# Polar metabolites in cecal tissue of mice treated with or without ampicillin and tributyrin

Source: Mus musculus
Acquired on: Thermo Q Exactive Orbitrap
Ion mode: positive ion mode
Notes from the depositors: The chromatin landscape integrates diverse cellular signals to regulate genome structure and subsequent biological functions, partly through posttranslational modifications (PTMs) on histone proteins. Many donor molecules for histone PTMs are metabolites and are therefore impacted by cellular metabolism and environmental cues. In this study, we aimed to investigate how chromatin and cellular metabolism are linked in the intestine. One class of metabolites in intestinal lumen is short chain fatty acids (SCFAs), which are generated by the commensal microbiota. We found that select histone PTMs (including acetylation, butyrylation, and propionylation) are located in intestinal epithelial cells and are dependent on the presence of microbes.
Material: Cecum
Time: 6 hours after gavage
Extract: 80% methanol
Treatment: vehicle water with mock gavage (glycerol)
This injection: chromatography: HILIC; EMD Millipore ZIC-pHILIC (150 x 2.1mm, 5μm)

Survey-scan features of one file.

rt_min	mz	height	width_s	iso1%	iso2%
6.60	85.028	1.2e5	6	-	-
6.60	162.112	5.8e4	19	-	-
6.60	265.134	5.7e4	15	-	-
6.60	673.384	5.8e4	27	37	-
6.60	620.362	4.1e4	27	37	-
6.60	546.321	3.5e4	46	-	-
6.63	261.127	7.0e4	14	-	-
6.63	239.102	5.7e4	17	-	-
6.63	98.060	5.5e4	56	-	-
6.66	229.155	1.6e5	59	-	-
6.66	134.117	5.0e4	19	-	-
6.66	71.049	3.5e4	17	-	-
6.66	230.084	3.3e4	15	-	-
6.67	589.302	3.7e4	31	37	-
6.69	114.055	6.7e4	33	-	-
6.69	178.107	4.5e4	21	-	-
6.70	528.310	5.0e4	27	-	-
6.73	73.001	1.5e5	8	-	-
6.73	111.044	6.5e4	23	-	-
6.73	151.061	6.1e4	46	-	-
6.73	218.139	4.8e4	23	-	-
6.76	85.028	1.5e5	17	-	-
6.76	277.095	5.9e4	39	-	-
6.76	180.065	5.4e4	21	-	-
6.76	229.118	4.6e4	37	-	-
6.76	183.033	3.4e4	19	-	-
6.79	159.076	6.2e4	19	-	-
6.79	176.092	3.3e4	31	-	-
6.82	253.128	1.4e5	19	-	-
6.82	233.201	7.1e4	23	-	-
6.82	249.196	3.3e4	86	-	-
6.83	631.373	1.5e5	19	34	8
6.86	270.155	1.7e5	17	-	-
6.86	160.133	1.6e5	19	-	-
6.86	153.091	7.7e4	37	-	-
6.86	210.110	7.4e4	27	-	-
6.86	261.121	7.4e4	80	-	-
6.86	291.191	5.6e4	25	-	-
6.86	149.092	5.1e4	19	-	-
6.86	74.071	4.3e4	17	-	-
6.86	170.092	3.7e4	14	-	-
6.89	240.102	1.3e5	16	23	-
6.89	107.085	4.6e4	31	-	-
6.89	186.149	3.8e4	254	-	-
6.89	216.066	3.7e4	78	-	-
6.92	142.123	1.5e5	52	-	-
6.92	139.042	1.4e5	16	-	-
6.92	112.087	1.3e5	146	-	-
6.92	70.065	9.2e4	27	-	-
6.92	342.202	6.7e4	37	-	-
6.92	152.107	5.2e4	46	-	-
6.92	125.107	4.9e4	138	-	-
6.92	125.096	4.6e4	48	-	-
6.92	103.050	3.7e4	48	-	-
6.92	124.112	3.6e4	25	-	-
6.92	95.085	3.3e4	61	-	-
6.92	153.066	3.3e4	17	-	-
6.95	309.087	2.4e5	17	19	-
6.95	189.131	1.3e5	27	-	-
6.95	257.149	6.0e4	137	-	-
6.95	226.084	4.2e4	21	-	-
6.95	137.070	3.5e4	46	-	-
6.95	220.133	3.4e4	65	-	-
6.98	210.080	7.9e4	19	-	-
6.98	104.045	5.8e4	175	-	-
6.98	200.092	5.6e4	43	-	-
6.98	171.102	4.5e4	37	-	-
6.98	189.148	3.4e4	21	-	-
7.02	199.144	1.2e5	19	-	-
7.02	115.050	1.1e5	17	-	-
7.02	172.097	1.0e5	98	-	-
7.02	171.185	3.9e4	44	-	-
7.02	675.400	3.4e4	25	40	13
7.05	85.028	1.5e5	10	-	-
7.05	95.060	9.6e4	132	-	-
7.05	166.107	5.0e4	19	-	-
7.05	146.056	4.6e4	61	-	-
7.08	148.043	1.7e5	23	-	-
7.08	85.051	1.1e5	17	-	-
7.08	148.060	8.5e4	21	-	-
7.08	152.050	7.2e4	19	-	-
7.08	147.113	5.9e4	29	-	-
7.08	149.117	5.7e4	25	-	-
7.08	131.081	3.9e4	107	-	-
7.08	131.070	3.7e4	17	-	-
7.08	71.049	3.7e4	23	-	-
7.08	128.082	3.4e4	62	-	-
7.09	562.333	3.4e4	35	64	-
7.11	160.097	2.4e5	29	-	-
7.11	157.050	9.4e4	17	-	-
7.11	85.076	6.5e4	37	-	-
7.11	59.049	3.8e4	15	-	-
7.11	137.071	3.7e4	21	-	-
7.11	164.136	3.5e4	54	-	-
7.11	113.060	3.2e4	23	-	-
7.12	477.176	4.4e4	17	23	-
7.15	251.078	4.4e4	12	-	-
7.15	282.279	4.2e4	136	-	-
7.15	164.092	4.2e4	79	-	-
7.18	185.044	4.4e5	19	9	-
